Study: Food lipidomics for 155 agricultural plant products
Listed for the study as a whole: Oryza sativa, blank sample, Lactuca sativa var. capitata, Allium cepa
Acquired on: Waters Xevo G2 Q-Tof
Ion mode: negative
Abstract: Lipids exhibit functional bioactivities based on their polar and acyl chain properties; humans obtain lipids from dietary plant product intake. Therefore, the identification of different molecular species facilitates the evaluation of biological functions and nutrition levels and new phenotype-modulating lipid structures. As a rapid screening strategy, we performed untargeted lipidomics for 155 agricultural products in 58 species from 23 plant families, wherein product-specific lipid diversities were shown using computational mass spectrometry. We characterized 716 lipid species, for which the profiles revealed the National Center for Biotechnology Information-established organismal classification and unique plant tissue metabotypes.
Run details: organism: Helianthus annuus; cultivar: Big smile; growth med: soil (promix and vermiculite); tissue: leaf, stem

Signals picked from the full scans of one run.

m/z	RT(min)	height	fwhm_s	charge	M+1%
144.877	12.75	2.0e2	4	-	-
667.436	12.76	1.6e2	1	-	-
136.052	12.76	2.2e2	5	-	-
219.846	12.76	1.8e2	1	-	-
322.708	12.76	1.6e2	2	-	-
698.484	12.77	5.3e2	4	-	-
106.040	12.77	1.9e2	1	-	-
770.428	12.77	2.3e2	2	-	-
142.883	12.78	2.7e2	6	-	-
182.838	12.78	1.8e2	3	-	-
694.459	12.79	4.5e2	2	-	-
144.879	12.79	3.1e2	2	-	-
692.432	12.79	2.3e2	3	-	-
691.444	12.79	3.3e2	3	-	-
698.478	12.80	3.3e2	2	-	-
187.950	12.80	2.3e2	2	-	-
758.454	12.80	2.0e2	2	-	-
813.390	12.80	1.7e2	2	-	-
870.615	12.81	3.2e2	3	-	-
696.466	12.81	6.7e2	5	-	-
158.979	12.81	5.5e2	3	-	-
150.069	12.81	2.5e2	2	-	-
691.434	12.82	4.7e2	1	-	-
106.043	12.82	2.0e2	3	-	-
320.716	12.83	3.4e2	4	-	-
673.474	12.83	4.7e2	2	-	-
692.448	12.84	3.0e2	1	-	-
699.500	12.84	2.4e2	2	-	-
322.716	12.84	2.2e2	2	-	-
694.460	12.85	6.5e2	3	-	-
182.836	12.85	1.9e2	3	-	-
142.881	12.86	2.4e2	1	-	-
698.485	12.86	2.3e2	5	-	-
100.935	12.86	3.9e2	1	-	-
130.040	12.87	3.2e2	3	-	-
123.055	12.87	2.7e2	3	-	-
696.474	12.87	5.9e2	3	-	-
769.432	12.87	2.3e2	7	-	-
100.931	12.88	5.7e2	2	-	-
672.463	12.88	5.5e2	2	-	-
